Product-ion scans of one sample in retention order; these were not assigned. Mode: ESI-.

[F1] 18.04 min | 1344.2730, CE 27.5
163.0606 67
192.8315 74
483.4049 69
484.2292 73
648.6329 100
1034.0845 84

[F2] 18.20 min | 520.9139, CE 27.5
91.9724 64
91.9776 100
102.1345 46
112.9868 81
176.0903 47
280.8863 47
469.0775 53

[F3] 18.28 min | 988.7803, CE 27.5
79.9455 6
91.9727 8
91.9776 14
109.0244 6
135.9709 7
195.0469 8
331.2643 100
656.4957 7
674.5178 8
852.0405 9
988.7656 16

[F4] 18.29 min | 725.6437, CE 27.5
61.9883 100
91.9776 63
175.2089 37
213.0674 36
232.9501 39
506.3148 39
537.0241 32
627.3189 32

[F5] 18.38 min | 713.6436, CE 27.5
61.9882 100
91.9753 32
100.0473 8
109.1060 8
123.8840 8
218.9850 9
452.0547 9

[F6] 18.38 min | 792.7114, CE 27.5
72.8902 20
91.9739 100
112.9871 25
113.9337 20
132.0462 23
227.2036 37
248.9611 35
499.3848 25

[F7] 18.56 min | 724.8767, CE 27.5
91.9775 100
104.9012 32
106.8721 38
112.9871 60
248.9612 65
279.3378 32
528.1295 35
616.7799 43

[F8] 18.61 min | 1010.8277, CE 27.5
71.0140 8
83.9757 7
91.9751 22
94.9718 7
112.9877 9
113.0262 11
117.9625 7
163.0944 8
172.9880 8
194.8622 7
255.2339 11
283.2649 100
536.5062 18
600.0175 9
622.3422 9
625.5981 9
698.5613 11

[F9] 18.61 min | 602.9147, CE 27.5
62.0152 23
72.0730 31
91.9749 100
112.9873 31
258.3150 34
424.0515 33
524.5891 35

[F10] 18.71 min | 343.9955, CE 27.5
91.9755 48
93.0261 27
176.9689 24
213.8418 26
256.0156 44
300.0041 100
343.9948 53

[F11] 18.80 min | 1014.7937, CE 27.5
91.9719 43
91.9781 83
329.2493 100
404.8759 26

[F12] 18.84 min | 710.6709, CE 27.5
91.9775 86
203.7568 30
307.3459 30
406.4049 37
506.4998 33
664.6625 100
703.0946 33

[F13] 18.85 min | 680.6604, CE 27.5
91.9776 100
102.0082 45
637.2083 62
669.7531 57

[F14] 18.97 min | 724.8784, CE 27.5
51.0722 21
84.0255 26
91.9766 100
112.9872 73
114.0174 27
203.9774 25
353.9468 36
398.1254 27

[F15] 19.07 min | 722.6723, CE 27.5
56.9091 25
61.9014 21
67.9946 22
84.0085 22
91.9767 100
137.0010 37
189.8932 26
289.9912 27
461.0992 33
644.2287 32
676.6608 33

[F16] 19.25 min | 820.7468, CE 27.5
91.9759 100
136.1021 29
192.8236 26
255.2350 72
401.1478 32
715.1093 29

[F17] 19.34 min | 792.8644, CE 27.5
91.9737 100
91.9794 43
112.9872 54
246.7258 26
248.9614 47
257.2002 32
277.9320 25
316.9471 49
398.7433 30
409.7820 28

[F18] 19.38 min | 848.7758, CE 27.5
62.9073 23
79.0272 23
91.9725 86
91.9787 63
98.8938 24
148.0833 28
281.2488 100
313.7201 27
464.1911 33
599.0007 29
685.0560 34
755.0622 37

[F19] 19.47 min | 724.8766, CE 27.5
91.9755 100
112.9876 31
424.1282 27
542.6948 33

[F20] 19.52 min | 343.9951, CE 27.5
91.9755 75
256.0157 50
300.0060 100
343.9943 72

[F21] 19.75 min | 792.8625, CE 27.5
65.9977 27
91.9754 100
112.9871 45
121.9361 29
130.9658 29
136.0846 30
180.9749 30
247.1680 31
248.9614 78
346.6558 29
385.2529 31
458.6606 32
477.7296 31
780.0309 33

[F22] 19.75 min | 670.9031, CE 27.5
52.0689 30
91.9726 100
91.9786 74
112.9872 58
414.0299 42
426.0714 40

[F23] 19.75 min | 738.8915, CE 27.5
91.9725 100
108.0987 35
112.9871 55
234.0914 40
250.1707 44
343.0375 45
349.2978 47

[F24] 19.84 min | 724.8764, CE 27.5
67.0376 22
91.9758 100
112.9870 87
248.9598 53

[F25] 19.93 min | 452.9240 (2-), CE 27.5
63.9830 10
91.9730 24
91.9782 13
99.7244 11
100.1003 11
112.9869 100
113.5794 13
114.2170 11
132.4085 13
135.8563 14
141.0952 13
158.8410 12
181.4623 11
185.7105 13
248.9609 15
310.7929 12
327.2080 12
335.6719 13
466.8486 15
510.1855 13
530.1443 20
741.1345 14
873.4556 17

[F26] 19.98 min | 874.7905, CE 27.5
91.9716 67
91.9774 87
112.9869 72
198.8968 36
199.1705 100
227.2024 58
248.9601 77
496.9193 44
609.1552 54

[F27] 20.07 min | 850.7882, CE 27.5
84.0466 19
91.9759 100
102.9576 21
199.1713 80
283.2639 44
306.9181 31
321.1582 22
408.1423 23
767.7792 25

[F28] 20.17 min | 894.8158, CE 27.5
91.9770 30
127.8862 6
199.1712 100
227.2009 9
266.1946 8
298.8725 7
391.2087 7
510.2137 8

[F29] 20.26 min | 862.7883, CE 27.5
91.9734 100
168.0194 26
199.1715 62
286.3520 31

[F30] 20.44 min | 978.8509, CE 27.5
72.8991 14
91.9760 27
216.8720 19
227.2755 16
271.9775 16
303.2322 100
536.0004 17
537.2838 17
592.0853 20
938.2102 17

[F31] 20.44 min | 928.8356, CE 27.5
91.9757 66
112.9872 31
137.9529 16
169.9443 22
248.9623 29
250.8710 19
252.0625 19
253.2175 100
255.2335 24
316.9476 24
458.9687 20
643.8174 21
767.2135 22

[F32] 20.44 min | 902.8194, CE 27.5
91.9768 100
227.2024 97
255.2334 57
601.5691 30
687.3265 31
883.2869 32

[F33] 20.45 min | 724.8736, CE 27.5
91.9756 100
111.1294 24
112.9873 36
130.9176 27
217.1338 24
427.3257 29
461.7574 29
465.8933 28

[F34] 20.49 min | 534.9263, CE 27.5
64.9695 46
91.9766 100
126.9826 55
169.0654 51
174.9960 46
434.1901 56

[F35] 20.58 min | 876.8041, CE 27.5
91.9768 70
109.0622 15
124.8399 18
136.1022 15
199.1714 100
227.2020 44
243.0264 16
288.9877 17
407.7511 17
651.5269 16

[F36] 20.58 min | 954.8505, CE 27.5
88.9812 41
91.9772 45
96.9586 44
279.2338 100
455.4091 52
469.9815 51

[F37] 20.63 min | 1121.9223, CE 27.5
91.9745 82
156.8793 12
168.0444 39
201.7684 13
281.2480 64
283.2636 16
308.9628 13
607.0638 13
779.6469 100
1061.9031 66

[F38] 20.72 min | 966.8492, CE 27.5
91.9727 100
91.9788 91
168.2004 39
217.1291 39
277.9584 36
303.2331 41
429.2784 45
949.9823 41

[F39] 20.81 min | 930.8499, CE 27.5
87.1236 9
91.9745 37
99.1346 10
173.9103 9
255.2334 100
281.2473 17
354.1455 8
409.0430 9
449.7927 10
580.9781 10
879.6115 10

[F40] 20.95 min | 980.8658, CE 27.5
91.9735 26
177.1864 23
188.1931 22
303.2320 100
348.1046 21
555.9567 24
758.7259 24
783.6849 25
888.3629 22
896.7149 25

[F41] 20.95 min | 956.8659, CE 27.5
67.9056 13
91.9784 28
279.2323 100
281.2486 44
631.6771 12
723.5357 17

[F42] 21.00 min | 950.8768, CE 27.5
91.9724 37
91.9783 39
255.2321 100
428.7374 20
836.3702 21

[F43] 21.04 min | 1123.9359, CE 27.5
91.9765 100
129.1116 17
146.9283 18
168.0441 32
281.2491 30
283.2647 61
373.7143 17
742.5108 19
779.6481 99
929.6838 21
1063.9109 45

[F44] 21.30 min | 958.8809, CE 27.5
91.9722 75
91.9781 100
117.9299 39
122.1361 33
281.2487 74
283.2639 46

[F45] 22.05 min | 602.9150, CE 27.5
82.9485 42
91.9732 100
152.1938 40
178.0388 38
391.3586 44

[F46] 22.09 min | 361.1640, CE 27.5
52.0191 4
71.0139 5
91.9748 11
194.9963 5
221.1554 54
236.1057 100
293.1765 21

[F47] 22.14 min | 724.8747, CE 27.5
91.9767 100
111.0297 23
112.9875 76
248.9614 58
264.2953 25

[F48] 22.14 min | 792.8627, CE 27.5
78.0208 21
86.9831 22
91.9743 100
94.9190 24
112.9872 83
180.9745 31
197.8290 24
248.9602 74
316.9490 31
407.4606 29
426.5120 32

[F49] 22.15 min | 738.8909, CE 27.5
91.9714 73
91.9777 100
92.9786 31
97.9924 31
112.9875 55
149.8979 31
177.0699 30
180.0124 34
195.0422 35

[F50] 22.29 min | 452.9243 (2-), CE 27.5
91.9770 24
111.2771 14
112.3323 11
112.9871 100
120.0447 12
160.9354 10
180.9741 32
183.4974 12
248.9602 17
270.7734 12
604.5721 13
894.3441 13

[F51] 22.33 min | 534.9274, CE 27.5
82.0824 37
91.9733 100
91.9786 75
112.9872 46
290.2585 42
318.8632 44

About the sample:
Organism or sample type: Mus musculus
Acquired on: Thermo Q Exactive Orbitrap
Material: blood plasma
Treatment: vehicle
Medium: linoleic acid-enriched diet
Run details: chromatography: Reversed phase; Thermo Acclaim C30 (150 x 2.1mm,3um); sample source: Plasma; diet: LA
Study: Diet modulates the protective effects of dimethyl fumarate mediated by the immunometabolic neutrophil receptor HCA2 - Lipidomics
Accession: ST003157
